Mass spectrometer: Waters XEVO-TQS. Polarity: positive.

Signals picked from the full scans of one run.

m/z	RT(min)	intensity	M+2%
177.361	11.20	1.2e7	-
177.297	11.20	1.1e7	-
83.284	11.20	1.1e7	-
284.301	11.21	1.2e7	-
779.792	11.21	1.2e7	-
137.144	11.21	1.1e7	-
285.133	11.21	1.1e7	-
82.772	11.23	1.3e7	-
79.954	11.23	1.2e7	-
177.233	11.23	1.2e7	-
79.762	11.23	1.2e7	-
225.389	11.23	1.1e7	-
214.951	11.23	1.1e7	-
283.916	11.23	1.0e7	-
542.398	11.23	1.0e7	-
80.210	11.23	1.0e7	-
270.918	11.23	1.0e7	-
777.999	11.25	1.9e7	-
542.270	11.25	1.3e7	-
80.018	11.25	1.1e7	-
282.252	11.25	1.1e7	-
779.664	11.26	1.5e7	-
215.079	11.26	1.2e7	-
542.526	11.26	1.1e7	-
705.464	11.28	2.0e7	-
106.148	11.28	1.2e7	-
69.322	11.30	1.2e7	-
205.794	11.30	1.2e7	-
268.100	11.30	1.0e7	-
114.217	11.30	9.6e6	-
279.562	11.30	8.7e6	-
705.848	11.31	1.1e7	-
106.980	11.31	1.0e7	-
107.108	11.33	1.2e7	-
106.020	11.33	1.2e7	-
57.346	11.33	1.2e7	-
124.976	11.33	9.1e6	-
194.907	11.35	1.5e7	-
395.522	11.35	1.4e7	-
394.690	11.35	1.1e7	-
151.361	11.36	1.4e7	-
206.370	11.38	1.3e7	-
122.735	11.38	1.1e7	-
542.206	11.38	1.1e7	-
96.669	11.38	1.1e7	-
705.272	11.40	2.0e7	-
705.656	11.40	1.7e7	-
779.600	11.40	1.6e7	-
705.784	11.40	1.4e7	-
777.935	11.40	1.3e7	-
177.041	11.40	1.2e7	-
125.040	11.40	1.1e7	-
586.575	11.41	1.5e7	-
80.146	11.41	1.1e7	-
215.271	11.41	9.6e6	-
284.109	11.41	9.2e6	-
285.389	11.41	9.1e6	-
105.891	11.41	9.1e6	-
136.888	11.43	1.2e7	-
68.554	11.43	1.1e7	-
604.629	11.43	1.1e7	-
604.565	11.43	1.1e7	-
80.082	11.43	1.1e7	-
368.182	11.45	1.1e7	-
368.246	11.45	1.0e7	-
368.118	11.45	9.9e6	-
367.926	11.45	9.0e6	-
703.927	11.46	2.0e7	-
130.163	11.46	1.4e7	-
604.309	11.46	1.3e7	-
79.826	11.46	1.2e7	-
82.772	11.46	1.2e7	-
603.989	11.46	1.1e7	-
165.962	11.46	1.1e7	-
214.759	11.46	1.1e7	-
151.169	11.48	1.6e7	-
604.373	11.48	1.3e7	-
180.115	11.48	1.3e7	-
542.590	11.48	1.1e7	-
137.144	11.48	1.1e7	-
81.299	11.48	1.1e7	-
180.179	11.50	1.2e7	-
69.322	11.50	1.1e7	-
158.405	11.50	1.1e7	-
105.956	11.50	1.1e7	-
130.292	11.51	1.0e7	-
88.536	11.53	1.1e7	-
57.346	11.53	1.1e7	-
84.629	11.53	9.8e6	-
205.922	11.55	1.2e7	-
150.592	11.55	1.2e7	-
110.951	11.55	1.1e7	-
779.856	11.55	1.1e7	-
215.143	11.55	1.1e7	-
632.095	11.55	1.0e7	-
284.173	11.56	1.2e7	-
542.398	11.56	1.2e7	-
542.334	11.56	1.2e7	-
718.652	11.56	1.1e7	-
110.887	11.56	1.1e7	-
129.779	11.56	1.1e7	-
632.159	11.56	1.0e7	-
111.079	11.58	1.2e7	-
106.980	11.58	1.0e7	-
111.207	11.58	9.7e6	-
144.637	11.60	1.4e7	-
82.708	11.60	1.2e7	-
632.031	11.60	1.2e7	-
96.669	11.60	9.4e6	-
282.124	11.60	9.2e6	-
150.656	11.61	1.2e7	-
705.592	11.63	1.7e7	-
106.084	11.63	1.2e7	-
111.143	11.63	1.1e7	-
284.493	11.63	1.1e7	-
282.252	11.63	1.1e7	-
149.568	11.65	2.0e7	-
779.728	11.65	1.3e7	-
134.326	11.65	1.3e7	-
83.220	11.65	1.3e7	-
80.018	11.65	1.2e7	-
111.015	11.65	1.1e7	-
64.775	11.66	1.8e7	-
65.031	11.66	1.7e7	-
64.967	11.66	1.7e7	-
64.839	11.66	1.6e7	-
64.711	11.66	1.5e7	-
65.159	11.66	1.4e7	-
631.967	11.66	1.2e7	-
157.637	11.66	1.2e7	-
111.271	11.66	9.9e6	-
133.942	11.68	2.0e7	-
149.696	11.68	2.0e7	-
149.632	11.68	1.8e7	-
134.070	11.68	1.7e7	-
150.336	11.68	1.7e7	-
106.148	11.68	1.5e7	-
121.774	11.68	1.4e7	-
195.420	11.68	1.3e7	-
121.454	11.68	1.2e7	-
105.956	11.68	1.2e7	-
542.142	11.68	1.1e7	-
105.891	11.68	1.1e7	-
83.284	11.68	1.1e7	-
190.105	11.68	1.0e7	-
206.370	11.68	9.9e6	-
779.024	11.70	2.0e7	-
150.721	11.70	1.4e7	-
718.460	11.70	1.3e7	-
107.108	11.70	1.1e7	-
82.772	11.70	1.1e7	-
705.720	11.71	1.8e7	-
134.006	11.71	1.7e7	-
133.750	11.71	1.6e7	-
631.903	11.71	1.5e7	-
123.311	11.71	1.4e7	-
121.646	11.71	1.3e7	-
194.715	11.71	1.2e7	-
122.350	11.71	1.2e7	-
106.020	11.71	1.2e7	-
176.849	11.71	1.1e7	-
106.212	11.71	1.1e7	-
105.827	11.71	1.1e7	-
114.025	11.71	1.0e7	-
133.878	11.73	2.0e7	-
134.262	11.73	1.8e7	-
134.134	11.73	1.7e7	-
133.814	11.73	1.7e7	-
134.198	11.73	1.7e7	-
133.686	11.73	1.6e7	-
121.710	11.73	1.3e7	-
391.744	11.73	1.2e7	-
177.041	11.73	1.2e7	-
179.986	11.73	1.1e7	-
108.901	11.73	1.1e7	-
166.154	11.75	1.1e7	-
586.319	11.76	1.8e7	-
604.181	11.76	1.3e7	-
130.292	11.76	1.2e7	-
107.172	11.76	1.2e7	-
166.090	11.76	1.1e7	-
395.522	11.76	1.1e7	-
166.282	11.76	1.1e7	-
79.826	11.76	1.1e7	-
631.775	11.78	2.0e7	-
150.400	11.78	1.4e7	-
84.693	11.80	1.4e7	-
82.964	11.80	1.3e7	-
271.174	11.80	1.1e7	-
114.089	11.80	1.1e7	-
80.082	11.80	1.1e7	-
82.644	11.80	1.0e7	-
163.016	11.80	1.0e7	-
586.511	11.81	1.6e7	-
604.053	11.81	1.2e7	-
57.218	11.83	2.0e7	-
629.854	11.83	2.0e7	-
57.282	11.83	1.8e7	-
111.015	11.83	1.1e7	-
165.001	11.85	1.6e7	-
91.097	11.85	1.2e7	-
271.110	11.85	1.0e7	-
165.258	11.86	1.3e7	-
164.873	11.86	1.2e7	-
90.905	11.86	1.2e7	-
224.749	11.86	1.2e7	-
165.129	11.86	1.2e7	-
585.935	11.86	1.0e7	-
226.862	11.88	2.0e7	-
227.438	11.88	1.7e7	-
165.065	11.88	1.3e7	-
165.193	11.88	1.3e7	-
164.681	11.90	1.3e7	-
777.935	11.90	1.3e7	-
118.380	11.90	1.2e7	-
129.715	11.90	1.2e7	-
206.306	11.90	1.2e7	-
227.502	11.90	1.2e7	-
226.926	11.91	1.9e7	-
226.734	11.91	1.6e7	-
226.670	11.91	1.5e7	-
164.937	11.91	1.5e7	-
56.641	11.91	1.5e7	-
117.675	11.91	1.4e7	-
129.779	11.91	1.3e7	-
165.322	11.91	1.2e7	-
164.809	11.91	1.2e7	-
147.326	11.91	1.1e7	-
56.961	11.93	2.0e7	-
227.310	11.93	2.0e7	-
57.154	11.93	1.9e7	-
56.769	11.93	1.8e7	-
133.430	11.93	1.3e7	-
586.063	11.93	1.3e7	-
542.462	11.93	1.3e7	-
604.501	11.93	1.2e7	-
136.824	11.93	1.1e7	-
718.652	11.93	1.1e7	-
164.745	11.93	1.1e7	-
79.698	11.93	1.1e7	-
83.284	11.93	1.0e7	-
117.611	11.93	1.0e7	-
137.272	11.93	9.3e6	-
586.639	11.95	1.4e7	-
137.080	11.95	1.3e7	-
177.169	11.95	1.3e7	-
327.010	11.95	1.2e7	-
129.651	11.95	1.2e7	-
177.233	11.95	1.1e7	-
705.528	11.96	1.9e7	-
586.127	11.96	1.6e7	-
88.536	11.96	1.4e7	-
80.786	11.96	1.3e7	-
542.590	11.96	9.7e6	-
91.161	11.98	1.3e7	-
91.033	11.98	1.2e7	-
91.226	11.98	1.2e7	-
82.900	11.98	1.2e7	-
57.090	12.00	1.9e7	-
57.346	12.00	1.4e7	-
90.969	12.00	1.2e7	-
166.282	12.00	1.1e7	-
284.237	12.00	1.0e7	-
85.269	12.01	1.6e7	-
137.208	12.01	1.3e7	-
166.218	12.01	1.2e7	-
82.964	12.01	1.2e7	-
83.092	12.01	1.2e7	-
542.142	12.01	1.0e7	-
179.986	12.01	1.0e7	-
79.634	12.01	9.3e6	-
85.077	12.03	1.8e7	-
85.205	12.03	1.8e7	-
71.372	12.03	1.7e7	-
95.324	12.03	1.2e7	-
90.841	12.03	1.2e7	-
80.146	12.03	1.2e7	-
586.383	12.05	1.7e7	-
137.016	12.05	1.3e7	-
114.281	12.05	1.2e7	-
136.568	12.05	1.1e7	-
718.652	12.05	1.1e7	-
150.592	12.05	9.5e6	-
97.310	12.06	1.6e7	-
542.206	12.06	1.3e7	-
718.524	12.06	1.1e7	-
180.051	12.06	1.1e7	-
779.792	12.06	1.0e7	-
121.710	12.08	1.3e7	-
158.405	12.08	1.1e7	-
604.373	12.10	1.4e7	-
542.526	12.10	9.7e6	-
293.457	12.11	1.4e7	-
632.031	12.11	1.2e7	-
542.398	12.11	1.1e7	-
114.153	12.13	1.1e7	-
109.030	12.13	1.0e7	-
391.680	12.15	1.6e7	-
136.888	12.15	1.3e7	-
632.095	12.15	1.2e7	-
107.044	12.15	1.1e7	-
391.616	12.16	2.0e7	-
586.255	12.16	1.5e7	-
136.504	12.16	1.4e7	-
277.577	12.16	1.2e7	-
122.350	12.16	9.7e6	-
84.757	12.18	1.7e7	-
84.821	12.18	1.7e7	-
83.028	12.18	1.3e7	-
171.149	12.18	1.1e7	-
135.031	12.18	1.0e7	-
395.586	12.20	1.3e7	-
136.952	12.20	1.2e7	-
68.554	12.20	1.1e7	-
137.272	12.20	1.1e7	-
179.794	12.20	1.0e7	-
390.848	12.21	1.8e7	-
130.292	12.21	1.3e7	-
165.898	12.21	1.3e7	-
604.117	12.21	1.2e7	-
718.460	12.21	1.2e7	-
137.144	12.21	1.1e7	-
81.235	12.23	1.3e7	-
176.913	12.23	1.2e7	-
777.935	12.23	1.2e7	-
122.671	12.23	1.1e7	-
779.792	12.23	1.0e7	-
205.666	12.23	9.4e6	-
95.260	12.25	1.4e7	-
604.181	12.25	1.3e7	-
80.658	12.25	1.2e7	-
84.885	12.26	1.6e7	-
84.629	12.26	1.3e7	-
83.220	12.26	1.3e7	-
94.812	12.26	1.3e7	-
224.684	12.26	1.1e7	-
225.389	12.28	1.4e7	-
632.095	12.28	9.8e6	-
205.794	12.30	1.2e7	-
136.760	12.30	1.0e7	-
542.526	12.31	1.1e7	-
151.361	12.31	1.1e7	-
718.332	12.33	1.1e7	-
718.204	12.33	1.0e7	-
194.203	12.33	9.5e6	-
106.148	12.33	9.2e6	-
585.999	12.35	1.3e7	-
150.144	12.35	1.1e7	-
279.562	12.35	1.1e7	-
177.297	12.36	1.2e7	-
79.634	12.36	9.5e6	-
150.272	12.38	1.3e7	-
176.849	12.38	1.3e7	-
180.371	12.38	1.1e7	-
182.292	12.38	1.1e7	-
107.108	12.38	1.0e7	-
163.080	12.38	8.9e6	-
224.749	12.40	1.4e7	-
81.299	12.40	1.2e7	-
158.405	12.40	1.1e7	-
82.708	12.40	1.1e7	-
56.641	12.42	1.2e7	-
204.513	12.42	1.1e7	-
83.028	12.42	1.1e7	-
225.453	12.42	1.1e7	-
604.245	12.43	1.3e7	-
176.977	12.43	1.3e7	-
100.512	12.43	1.1e7	-
96.669	12.43	1.1e7	-
122.671	12.43	9.6e6	-
182.228	12.45	9.4e6	-
79.698	12.47	1.2e7	-
82.836	12.47	1.1e7	-
113.833	12.47	1.1e7	-
194.075	12.47	1.1e7	-
194.651	12.47	1.0e7	-
106.980	12.47	9.7e6	-
107.236	12.47	9.3e6	-
195.356	12.48	1.6e7	-
394.690	12.48	1.2e7	-
109.158	12.48	1.0e7	-
83.220	12.52	1.1e7	-
604.181	12.53	1.3e7	-
107.172	12.53	1.2e7	-
165.770	12.53	1.1e7	-
604.053	12.53	1.1e7	-
114.345	12.53	1.1e7	-
390.784	12.53	1.0e7	-
146.558	12.53	1.0e7	-
137.144	12.53	9.8e6	-
150.656	12.55	1.2e7	-
205.730	12.57	9.6e6	-
292.881	12.58	1.5e7	-
205.666	12.58	1.2e7	-
224.684	12.58	1.1e7	-
282.124	12.58	1.0e7	-
705.784	12.58	9.8e6	-
586.447	12.60	1.6e7	-
586.703	12.60	1.4e7	-
163.272	12.60	1.1e7	-
